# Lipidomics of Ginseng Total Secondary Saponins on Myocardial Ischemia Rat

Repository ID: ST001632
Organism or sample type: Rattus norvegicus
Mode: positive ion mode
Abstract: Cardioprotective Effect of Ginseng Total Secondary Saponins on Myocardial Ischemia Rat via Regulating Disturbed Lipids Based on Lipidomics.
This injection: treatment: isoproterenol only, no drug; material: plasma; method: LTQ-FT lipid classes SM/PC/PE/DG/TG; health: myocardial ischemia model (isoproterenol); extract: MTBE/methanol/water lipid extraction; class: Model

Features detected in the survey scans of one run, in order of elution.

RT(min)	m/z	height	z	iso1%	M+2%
3.15	588.410	4.2e3	-	-	-
3.28	696.538	6.1e3	-	-	-
3.40	566.428	2.4e3	-	-	-
3.48	927.662	4.0e3	-	-	-
3.73	599.549	1.9e3	-	-	-
3.86	702.497	4.4e3	-	-	-
4.04	588.410	1.6e3	-	-	-
4.39	702.495	2.0e3	-	-	-
4.50	702.498	2.0e3	-	-	-
4.53	792.596	1.7e3	-	-	-
5.21	815.582	4.5e3	-	-	-
5.21	792.597	2.5e3	-	-	-
5.61	696.537	1.6e3	-	-	-
5.65	566.428	1.9e3	-	-	-
5.65	594.161	1.7e3	-	-	-
5.70	927.663	2.2e3	-	-	-
5.72	793.599	1.7e3	-	-	-
5.79	816.584	1.5e3	-	-	-
5.95	566.428	1.8e3	-	-	-
6.01	415.212	4.0e3	-	-	-
6.08	594.161	2.9e3	-	-	-
6.39	577.134	6.3e3	-	-	-
6.41	793.599	1.9e3	-	-	-
6.41	681.518	1.5e3	-	-	-
6.54	696.538	1.7e3	-	-	-
6.77	468.309	1.9e3	-	-	-
6.79	809.623	1.2e3	-	-	-
6.92	589.413	1.7e3	-	-	-
7.14	589.413	2.1e3	-	-	-
7.16	786.203	4.1e3	-	-	-
7.30	701.473	2.0e3	-	-	-
7.35	566.428	3.5e3	-	-	-
7.39	638.330	3.7e3	-	-	-
7.42	588.410	6.0e3	-	-	-
7.46	927.662	5.6e3	1	59	-
7.54	816.584	3.2e3	-	-	-
7.57	566.428	4.1e3	-	-	-
7.59	809.621	5.1e3	-	-	-
7.65	544.283	7.1e3	-	-	-
8.48	448.291	4.2e3	-	-	-
8.70	530.358	5.1e3	-	-	-
8.72	594.160	3.6e3	-	-	-
8.73	506.361	5.5e3	-	-	-
8.79	588.410	5.1e3	-	-	-
8.84	536.371	6.4e3	-	-	-
8.88	927.663	4.7e3	-	-	-
9.05	927.663	6.7e3	-	-	-
9.31	809.623	6.8e3	-	-	-
9.31	696.538	5.5e3	-	-	-
9.51	532.374	6.6e3	-	-	-
9.51	809.622	5.7e3	-	-	-
9.53	546.353	7.1e3	-	-	-
9.53	594.160	4.8e3	-	-	-
9.55	717.466	4.5e3	-	-	-
9.56	681.518	4.2e3	-	-	-
9.58	810.626	2.3e3	-	-	-
9.70	566.428	4.6e3	-	-	-
9.75	589.412	4.0e3	-	-	-
9.83	594.161	3.6e3	-	-	-
10.11	920.688	4.0e3	-	-	-
10.11	827.439	2.9e3	-	-	-
10.23	927.662	6.6e3	-	-	-
10.26	794.603	4.6e3	-	-	-
10.31	594.160	5.4e3	-	-	-
10.38	697.542	4.1e3	-	-	-
10.50	566.428	5.9e3	-	-	-
10.62	590.454	4.3e3	-	-	-
10.67	589.413	2.8e3	-	-	-
10.72	794.603	2.0e3	-	-	-
10.74	815.492	2.3e3	-	-	-
10.76	1036.772	6.0e3	-	-	-
10.81	992.746	6.2e3	-	-	-
10.83	545.402	5.5e3	-	-	-
10.91	463.318	4.2e3	-	-	-
11.09	413.259	3.5e3	-	-	-
11.12	640.442	6.4e3	-	-	-
11.13	552.483	6.2e3	-	-	-
11.17	696.538	4.9e3	-	-	-
11.38	885.575	5.9e3	-	-	-
11.40	414.270	6.1e3	-	-	-
11.40	426.218	3.8e3	-	-	-
11.48	815.491	6.5e3	1	42	-
11.50	719.569	5.9e3	-	-	-
11.51	419.316	4.0e3	-	-	-
11.51	441.189	3.4e3	-	-	-
11.56	831.574	7.0e3	1	49	-
11.56	810.626	2.3e3	-	-	-
16.76	679.489	6.3e3	-	-	-
16.77	701.470	4.9e3	-	-	-
16.82	815.701	6.6e3	-	-	-
17.36	589.412	6.5e3	-	-	-
17.36	413.266	5.9e3	-	-	-
17.42	807.571	6.9e3	-	-	-
17.42	852.802	6.5e3	-	-	-
17.50	927.663	7.1e3	-	-	-
17.53	703.574	6.6e3	-	-	-
17.56	731.491	5.9e3	-	-	-
17.56	808.586	4.5e3	-	-	-
17.58	903.821	6.2e3	-	-	-
17.66	835.604	5.5e3	-	-	-
17.94	898.786	6.1e3	-	-	-
17.94	403.232	5.7e3	-	-	-
18.09	794.603	6.3e3	-	-	-
18.26	717.466	6.3e3	-	-	-
18.26	794.602	6.1e3	-	-	-
18.31	946.785	5.4e3	-	-	-
18.34	807.574	6.3e3	-	-	-
18.40	923.790	7.2e3	-	-	-
18.40	815.701	7.2e3	-	-	-
18.47	810.627	6.0e3	-	-	-
18.53	808.583	6.3e3	-	-	-
18.58	429.240	4.8e3	-	-	-
18.64	794.602	5.4e3	-	-	-
18.78	703.575	6.5e3	-	-	-
18.78	589.413	6.4e3	-	-	-
18.78	899.789	4.6e3	-	-	-
18.80	810.625	6.3e3	-	-	-
18.83	814.690	4.1e3	-	-	-
18.84	403.233	7.2e3	-	-	-
18.88	918.885	7.0e3	-	-	-
18.92	921.774	7.2e3	-	-	-
18.95	893.873	6.2e3	-	-	-
19.03	900.803	6.4e3	-	-	-
19.10	703.574	7.1e3	-	-	-
19.11	703.500	5.7e3	-	-	-
19.14	429.240	5.9e3	-	-	-
19.16	808.584	5.3e3	-	-	-
19.27	900.800	6.6e3	-	-	-
19.30	815.493	5.0e3	-	-	-
19.32	899.788	6.4e3	-	-	-
19.55	921.775	6.1e3	-	-	-
19.60	898.787	6.8e3	-	-	-
19.63	429.240	5.7e3	-	-	-
19.71	876.803	5.7e3	-	-	-
19.72	921.774	5.2e3	-	-	-
19.88	810.625	6.2e3	-	-	-
19.99	429.240	4.5e3	-	-	-
20.01	923.790	5.4e3	-	-	-
20.04	898.787	6.1e3	-	-	-
20.09	794.602	6.5e3	-	-	-
20.09	717.466	3.4e3	-	-	-
20.13	896.770	6.6e3	-	-	-
20.17	900.803	4.3e3	-	-	-
20.21	1042.975	7.1e3	-	-	-
20.42	760.585	6.7e3	-	-	-
20.47	898.786	6.0e3	-	-	-
20.51	814.686	5.1e3	-	-	-
20.53	810.625	4.7e3	-	-	-
20.58	403.232	5.7e3	-	-	-
20.65	429.240	5.8e3	-	-	-
20.65	426.218	5.0e3	-	-	-
20.69	807.572	6.7e3	-	-	-
20.70	703.574	5.6e3	-	-	-
20.73	835.604	4.3e3	-	-	-
20.75	808.584	5.7e3	-	-	-
20.88	794.602	6.4e3	-	-	-
20.91	703.575	5.9e3	-	-	-
20.95	898.786	6.6e3	-	-	-
20.95	807.573	6.4e3	-	-	-
20.97	815.701	7.1e3	-	-	-
20.97	403.233	6.7e3	-	-	-
20.99	896.770	6.8e3	-	-	-
21.03	810.625	5.8e3	-	-	-
21.06	703.500	4.9e3	-	-	-
21.27	441.189	5.0e3	-	-	-
21.35	807.573	6.3e3	-	-	-
21.35	808.585	5.4e3	-	-	-
21.35	679.489	4.1e3	-	-	-
21.35	835.603	3.5e3	-	-	-
21.38	921.774	6.3e3	-	-	-
21.38	429.241	5.6e3	-	-	-
21.38	703.500	4.1e3	-	-	-
21.41	589.413	5.8e3	-	-	-
21.43	704.577	3.8e3	-	-	-
21.48	808.585	6.0e3	-	-	-
21.49	403.232	4.8e3	-	-	-
21.51	898.786	6.2e3	-	-	-
21.62	717.467	6.6e3	-	-	-
21.63	784.587	4.4e3	-	-	-
21.73	900.802	4.4e3	-	-	-
21.81	703.500	6.3e3	-	-	-
21.81	441.189	4.7e3	-	-	-
21.84	876.804	6.2e3	-	-	-
21.84	807.572	4.9e3	-	-	-
21.85	899.788	5.9e3	-	-	-
21.89	813.684	5.2e3	-	-	-
21.93	898.787	6.1e3	-	-	-
22.17	589.413	5.2e3	-	-	-
22.19	403.233	6.2e3	-	-	-
22.19	454.294	4.7e3	-	-	-
22.22	876.800	4.9e3	-	-	-
22.22	679.490	3.6e3	-	-	-
22.27	810.625	5.0e3	-	-	-
22.31	808.584	5.5e3	-	-	-
22.35	815.491	3.9e3	-	-	-
22.46	804.548	5.4e3	-	-	-
22.47	454.293	3.4e3	-	-	-
22.52	810.626	5.5e3	-	-	-
22.54	441.189	5.2e3	-	-	-
22.58	815.700	5.4e3	-	-	-
22.58	703.574	5.3e3	-	-	-
22.61	794.602	6.4e3	-	-	-
22.61	815.491	3.7e3	-	-	-
22.66	403.233	5.8e3	-	-	-
22.68	429.240	5.2e3	-	-	-
22.77	923.790	6.3e3	-	-	-
22.77	815.699	6.2e3	-	-	-
22.79	703.500	5.6e3	-	-	-
22.82	804.548	5.6e3	-	-	-
22.84	927.663	5.6e3	-	-	-
22.88	703.574	5.6e3	-	-	-
22.90	807.573	6.2e3	-	-	-
22.90	896.770	6.2e3	-	-	-
22.98	454.293	6.8e3	-	-	-
23.03	794.603	6.2e3	-	-	-
23.04	923.788	3.9e3	-	-	-
23.04	815.494	3.8e3	-	-	-
23.07	808.585	7.0e3	-	-	-
23.11	898.787	6.4e3	-	-	-
23.14	403.233	6.7e3	-	-	-
23.15	813.685	6.3e3	-	-	-
23.17	429.240	6.4e3	-	-	-
23.18	900.802	6.4e3	-	-	-
23.18	848.769	4.2e3	-	-	-
23.23	441.188	6.1e3	-	-	-
23.28	804.547	6.8e3	-	-	-
23.30	567.431	5.4e3	-	-	-
23.33	403.233	4.4e3	-	-	-
23.33	679.490	4.3e3	-	-	-
23.52	804.547	6.0e3	-	-	-
23.53	897.772	5.0e3	-	-	-
23.61	679.489	3.7e3	-	-	-
23.79	622.577	5.4e3	-	-	-
23.82	877.806	5.4e3	-	-	-
23.85	703.574	7.1e3	-	-	-
